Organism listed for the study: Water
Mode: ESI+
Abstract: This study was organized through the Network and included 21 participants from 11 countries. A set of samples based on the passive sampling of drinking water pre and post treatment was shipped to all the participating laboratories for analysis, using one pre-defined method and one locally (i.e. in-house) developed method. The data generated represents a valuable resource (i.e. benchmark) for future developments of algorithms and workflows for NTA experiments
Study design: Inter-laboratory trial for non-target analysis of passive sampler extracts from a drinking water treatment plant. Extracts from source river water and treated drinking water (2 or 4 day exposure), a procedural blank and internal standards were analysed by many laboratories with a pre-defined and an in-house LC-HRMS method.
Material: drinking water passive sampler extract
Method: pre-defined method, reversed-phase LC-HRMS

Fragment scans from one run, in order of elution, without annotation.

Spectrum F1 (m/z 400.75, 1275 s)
89.0587 = 797
133.0857 = 623
164.9196 = 583
283.2622 = 979
283.2669 = 625
301.1375 = 417
301.1424 = 614
311.2875 = 750
311.2924 = 1000
327.0792 = 298

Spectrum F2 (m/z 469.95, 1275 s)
89.0574 = 709
133.0841 = 1000
164.9214 = 507
184.8899 = 284
441.2945 = 312
443.2075 = 352
455.3115 = 927
456.3155 = 326
457.3176 = 310
459.1808 = 567

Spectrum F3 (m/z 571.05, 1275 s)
89.0560 = 395
133.0857 = 1000
164.9214 = 324
177.1092 = 541
415.2585 = 589
531.2334 = 248
531.2657 = 295
537.1124 = 417
547.2224 = 226
547.2388 = 225

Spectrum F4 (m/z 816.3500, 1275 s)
89.0587 = 261
133.0857 = 553
658.5081 = 290
663.4670 = 1000
664.4727 = 449
679.4359 = 599
680.4352 = 359
707.4890 = 330
723.4624 = 268
723.4813 = 269

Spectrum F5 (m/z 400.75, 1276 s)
89.0573 = 1000
133.0808 = 490
133.0840 = 668
133.0872 = 471
164.9177 = 457
164.9213 = 457
283.2549 = 462
283.2668 = 433
301.1447 = 428
311.2972 = 944

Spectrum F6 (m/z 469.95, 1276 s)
89.0573 = 1000
133.0856 = 893
164.9177 = 436
177.1072 = 359
441.3001 = 276
443.2131 = 245
455.3082 = 588
456.3182 = 246
459.1805 = 445
459.2738 = 313

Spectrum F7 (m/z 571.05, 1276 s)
89.0560 = 598
89.0599 = 462
133.0840 = 1000
133.0872 = 804
177.1091 = 445
177.1128 = 405
177.1184 = 299
415.2497 = 851
415.2554 = 915
537.1154 = 229

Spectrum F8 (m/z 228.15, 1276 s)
55.0536 = 725
57.0664 = 608
57.0685 = 1000
77.0360 = 722
79.0525 = 479
81.0685 = 479
93.0665 = 776
93.0692 = 637
105.0661 = 476
215.1244 = 567

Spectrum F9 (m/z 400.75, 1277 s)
89.0560 = 915
89.0599 = 1000
133.0840 = 944
164.9159 = 506
164.9195 = 555
283.2621 = 714
301.1398 = 642
311.2898 = 859
311.2972 = 993
399.1826 = 485

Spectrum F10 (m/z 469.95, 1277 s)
89.0586 = 652
133.0856 = 661
164.9195 = 515
180.8916 = 290
441.2972 = 380
443.2072 = 332
455.3112 = 1000
459.1655 = 405
459.1775 = 454
459.1926 = 314

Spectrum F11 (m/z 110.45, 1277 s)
55.0526 = 711
58.0633 = 1000
59.0710 = 357
62.9276 = 506
65.0364 = 559
67.0533 = 370
77.0372 = 412
79.0525 = 351
91.0529 = 467
93.0435 = 273

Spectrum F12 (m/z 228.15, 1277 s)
55.0526 = 707
57.0674 = 1000
57.0695 = 990
77.0348 = 555
77.0385 = 613
81.0684 = 555
91.0515 = 567
91.0542 = 611
93.0692 = 798
215.1244 = 690

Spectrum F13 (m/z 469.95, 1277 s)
89.0586 = 1000
133.0824 = 703
164.9194 = 260
177.1128 = 340
443.1954 = 203
455.3112 = 521
455.3351 = 280
456.3032 = 212
459.1775 = 219
459.2798 = 211

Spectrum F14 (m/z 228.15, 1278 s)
55.0515 = 807
57.0695 = 1000
69.0696 = 979
77.0360 = 667
77.0385 = 673
81.0710 = 668
91.0515 = 648
93.0678 = 572
93.0705 = 581
155.0675 = 586

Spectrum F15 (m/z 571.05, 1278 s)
89.0586 = 887
133.0840 = 1000
164.9213 = 106
177.1109 = 308
221.1327 = 80
265.1604 = 78
371.2220 = 97
371.2328 = 111
415.2554 = 519
416.2601 = 98

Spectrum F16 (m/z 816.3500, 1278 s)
89.0586 = 261
133.0840 = 934
177.1090 = 458
459.2888 = 485
658.5148 = 639
659.5167 = 229
663.4666 = 1000
664.4722 = 354
679.4464 = 872
680.4530 = 340

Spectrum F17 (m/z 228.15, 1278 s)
55.0526 = 883
55.0547 = 683
57.0685 = 1000
77.0348 = 524
77.0372 = 703
79.0537 = 631
81.0697 = 609
91.0515 = 503
91.0555 = 540
215.1244 = 518

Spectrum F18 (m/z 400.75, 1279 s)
89.0586 = 1000
133.0840 = 617
164.9158 = 259
164.9194 = 238
283.2596 = 334
283.2667 = 276
301.1446 = 241
311.2897 = 452
311.2947 = 607
311.2997 = 435

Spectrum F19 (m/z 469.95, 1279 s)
89.0586 = 1000
133.0840 = 727
164.9212 = 288
177.1109 = 167
443.1983 = 148
455.3141 = 512
455.3411 = 186
456.3181 = 234
457.3173 = 151
459.1805 = 347

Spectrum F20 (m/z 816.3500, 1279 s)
89.0573 = 312
133.0856 = 1000
177.1128 = 613
459.2827 = 730
658.5148 = 861
663.4557 = 611
663.4738 = 739
664.4722 = 325
679.4354 = 572
679.4500 = 614

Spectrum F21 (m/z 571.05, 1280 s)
89.0573 = 298
133.0824 = 1000
164.9194 = 140
177.1109 = 450
221.1348 = 120
371.2274 = 193
415.2496 = 534
416.2572 = 106
519.1849 = 98
531.2491 = 132

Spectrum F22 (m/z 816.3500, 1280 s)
89.0573 = 528
133.0840 = 978
177.1146 = 602
459.2797 = 916
658.5076 = 1000
659.5058 = 339
663.4702 = 556
664.4758 = 252
679.4390 = 654
680.4383 = 251

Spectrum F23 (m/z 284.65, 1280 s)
55.0515 = 630
57.0685 = 774
69.0684 = 538
81.0671 = 599
89.0559 = 534
89.0586 = 733
164.9158 = 592
201.0424 = 1000
279.0907 = 990
279.0978 = 651

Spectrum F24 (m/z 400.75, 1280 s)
57.0674 = 192
57.0706 = 216
71.0837 = 252
89.0586 = 1000
133.0839 = 624
149.0231 = 782
177.1090 = 196
311.2896 = 267
311.2946 = 345
311.2996 = 273

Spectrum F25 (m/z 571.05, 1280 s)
89.0573 = 614
133.0823 = 837
133.0856 = 1000
177.1090 = 507
177.1127 = 455
371.2218 = 346
371.2273 = 386
371.2327 = 333
415.2552 = 722
531.2426 = 214

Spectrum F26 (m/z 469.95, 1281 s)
89.0599 = 223
133.0839 = 244
164.9176 = 626
441.2940 = 290
443.2070 = 337
443.3253 = 253
455.3140 = 1000
456.3090 = 284
457.3112 = 198
459.1833 = 549

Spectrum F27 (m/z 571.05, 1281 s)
89.0573 = 460
133.0856 = 1000
133.0888 = 590
177.1090 = 384
371.2273 = 349
415.2409 = 358
415.2466 = 521
415.2552 = 434
415.2638 = 359
531.2426 = 325

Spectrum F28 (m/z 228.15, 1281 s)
55.0536 = 1000
57.0685 = 890
57.0706 = 794
77.0372 = 786
79.0512 = 903
81.0684 = 758
93.0664 = 696
93.0691 = 658
119.0855 = 793
215.1263 = 691

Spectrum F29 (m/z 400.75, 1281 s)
89.0586 = 1000
133.0839 = 594
164.9194 = 643
283.2595 = 515
283.2643 = 415
283.2690 = 365
301.1396 = 374
311.2896 = 527
311.2946 = 649
393.2975 = 345

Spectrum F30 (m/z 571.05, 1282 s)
89.0573 = 488
133.0839 = 1000
164.9194 = 162
177.1071 = 383
177.1108 = 383
371.2245 = 518
371.2408 = 187
415.2409 = 228
415.2523 = 687
531.2457 = 148

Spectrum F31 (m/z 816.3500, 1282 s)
89.0559 = 269
133.0839 = 1000
177.1089 = 246
459.2825 = 529
658.5073 = 727
659.5056 = 278
663.4771 = 565
664.4610 = 314
679.4351 = 582
680.4454 = 304

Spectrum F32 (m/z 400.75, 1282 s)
89.0586 = 1000
133.0839 = 411
133.0872 = 305
149.0197 = 174
149.0265 = 190
164.9176 = 216
283.2595 = 223
283.2643 = 234
311.2921 = 387
311.2995 = 271

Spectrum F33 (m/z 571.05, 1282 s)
89.0586 = 649
133.0855 = 1000
164.9140 = 217
177.1108 = 466
371.2272 = 687
415.2552 = 458
531.2360 = 180
531.2522 = 194

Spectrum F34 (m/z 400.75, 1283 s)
89.0573 = 1000
133.0807 = 704
133.0872 = 847
164.9212 = 529
186.9148 = 268
283.2643 = 713
284.2623 = 264
301.1422 = 416
311.2922 = 993
393.2976 = 397

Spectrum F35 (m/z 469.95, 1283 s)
89.0560 = 384
133.0840 = 344
164.9176 = 700
180.8973 = 352
441.3000 = 317
443.1894 = 308
443.2042 = 293
455.3171 = 1000
456.3181 = 364
459.1774 = 511

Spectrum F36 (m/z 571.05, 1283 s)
89.0573 = 555
133.0856 = 1000
177.1109 = 491
221.1348 = 98
327.1983 = 88
371.2274 = 494
371.2409 = 165
415.2553 = 337
415.2610 = 239
531.2524 = 82

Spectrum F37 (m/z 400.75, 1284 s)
89.0586 = 1000
133.0840 = 908
133.0888 = 426
164.9158 = 363
164.9212 = 423
283.2620 = 428
283.2667 = 479
311.2897 = 608
311.2947 = 584
393.2948 = 415

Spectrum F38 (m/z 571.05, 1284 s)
89.0586 = 402
133.0856 = 1000
177.1109 = 459
371.2165 = 258
371.2274 = 587
371.2354 = 238
415.2496 = 392
415.2553 = 350
415.2668 = 147
531.2394 = 151

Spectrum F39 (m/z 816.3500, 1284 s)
89.0586 = 580
133.0824 = 657
177.1109 = 546
459.2767 = 497
658.5003 = 953
659.5094 = 330
663.4665 = 963
664.4721 = 474
679.4316 = 1000
680.4419 = 544

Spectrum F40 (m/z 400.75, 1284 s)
89.0586 = 939
133.0840 = 914
164.9195 = 667
177.1091 = 275
180.8935 = 303
283.2597 = 761
301.1373 = 439
311.2947 = 1000
385.2931 = 308
393.2921 = 619

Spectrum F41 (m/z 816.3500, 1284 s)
133.0856 = 719
177.1109 = 381
459.2858 = 607
658.5041 = 579
663.4666 = 1000
664.4650 = 450
679.4354 = 925
680.4531 = 457
760.5359 = 299
786.3923 = 353

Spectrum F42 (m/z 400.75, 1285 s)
89.0573 = 1000
133.0808 = 549
164.9213 = 409
177.1091 = 210
184.8917 = 178
283.2620 = 658
301.1398 = 212
311.2947 = 583
327.0790 = 171
393.2977 = 392

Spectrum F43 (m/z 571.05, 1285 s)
89.0586 = 652
133.0840 = 1000
133.0921 = 194
177.1072 = 394
177.1128 = 322
221.1369 = 145
371.2193 = 288
371.2274 = 516
371.2355 = 434
415.2554 = 379

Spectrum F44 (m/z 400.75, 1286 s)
89.0586 = 1000
133.0823 = 627
133.0871 = 764
164.9175 = 419
283.2665 = 423
311.2846 = 392
311.2921 = 522
311.2970 = 598
311.3019 = 367
393.2974 = 463

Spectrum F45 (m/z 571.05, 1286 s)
89.0586 = 455
133.0855 = 1000
164.9175 = 104
177.1108 = 397
371.2271 = 409
372.2367 = 142
415.2523 = 380
416.2484 = 109
531.2391 = 122
531.2682 = 98

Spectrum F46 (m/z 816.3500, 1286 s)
133.0839 = 1000
177.1071 = 475
459.2794 = 514
658.5108 = 464
663.4661 = 823
664.4609 = 252
679.4496 = 647
680.4343 = 335
680.4599 = 211
760.5430 = 292

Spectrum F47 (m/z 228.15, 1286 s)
55.0525 = 949
57.0684 = 1000
67.0533 = 514
77.0372 = 625
81.0684 = 532
89.0572 = 582
93.0678 = 595
95.0843 = 588
98.9809 = 640
215.1263 = 582

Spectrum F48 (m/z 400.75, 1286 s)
89.0572 = 952
133.0839 = 1000
164.9175 = 533
164.9211 = 411
283.2595 = 448
283.2665 = 354
311.2921 = 694
311.2970 = 667
393.2946 = 674
399.1711 = 393

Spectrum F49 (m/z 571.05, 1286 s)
89.0586 = 541
133.0839 = 1000
164.9175 = 138
177.1108 = 436
177.1183 = 141
371.2245 = 483
371.2326 = 468
415.2494 = 424
415.2580 = 396
415.2637 = 265

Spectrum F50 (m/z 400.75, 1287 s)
89.0587 = 1000
133.0840 = 743
133.0889 = 379
164.9159 = 385
164.9195 = 346
283.2598 = 325
283.2668 = 497
311.2899 = 329
311.2949 = 370
393.3006 = 368

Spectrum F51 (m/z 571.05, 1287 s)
89.0587 = 426
133.0840 = 1000
133.0889 = 569
177.1091 = 492
221.1349 = 130
371.2221 = 438
371.2303 = 512
415.2527 = 544
415.2584 = 409
416.2574 = 130

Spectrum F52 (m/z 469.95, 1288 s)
89.0587 = 203
164.9213 = 503
180.8936 = 206
184.8860 = 190
441.3062 = 217
443.1956 = 370
443.2133 = 238
455.3143 = 1000
456.3124 = 294
459.1837 = 423

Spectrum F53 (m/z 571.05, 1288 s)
89.0587 = 574
133.0824 = 1000
164.9195 = 219
177.1110 = 558
327.2010 = 203
371.2249 = 595
415.2498 = 515
531.2462 = 257
531.3691 = 197
531.3885 = 179

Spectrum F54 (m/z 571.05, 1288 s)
89.0587 = 819
133.0825 = 1000
164.9196 = 147
177.1129 = 471
327.2062 = 144
371.2250 = 370
415.2528 = 348
531.2593 = 146
531.3856 = 233
547.3636 = 162

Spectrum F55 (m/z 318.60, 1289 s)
57.0685 = 28
60.0798 = 91
89.0587 = 47
133.0809 = 16
133.0841 = 23
135.0427 = 15
312.3634 = 1000
313.3616 = 146
313.3665 = 168
314.3688 = 23

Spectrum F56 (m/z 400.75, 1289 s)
89.0574 = 1000
133.0841 = 608
164.9196 = 202
283.2599 = 186
283.2646 = 207
283.2693 = 237
311.2925 = 321
393.2896 = 204
393.2952 = 233
393.3036 = 214

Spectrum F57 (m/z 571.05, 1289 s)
89.0574 = 626
133.0841 = 1000
177.1110 = 403
327.1986 = 267
371.2250 = 481
415.2557 = 380
416.2490 = 142
531.3823 = 255
532.3859 = 165
547.3604 = 208

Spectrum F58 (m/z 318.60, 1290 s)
57.0685 = 22
60.0787 = 65
60.0808 = 65
89.0586 = 78
133.0840 = 27
312.3409 = 21
312.3632 = 1000
313.3638 = 208
313.3688 = 169
314.3661 = 20

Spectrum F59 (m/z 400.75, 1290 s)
89.0599 = 1000
133.0840 = 472
133.0872 = 428
164.9177 = 191
283.2644 = 243
283.2691 = 191
311.2923 = 224
311.2972 = 262
393.2949 = 187
393.3061 = 169

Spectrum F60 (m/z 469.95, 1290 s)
133.0824 = 311
164.9195 = 713
184.8898 = 353
441.2913 = 345
443.1895 = 326
443.2102 = 325
455.3142 = 1000
456.3182 = 371
459.1715 = 643
459.1926 = 428
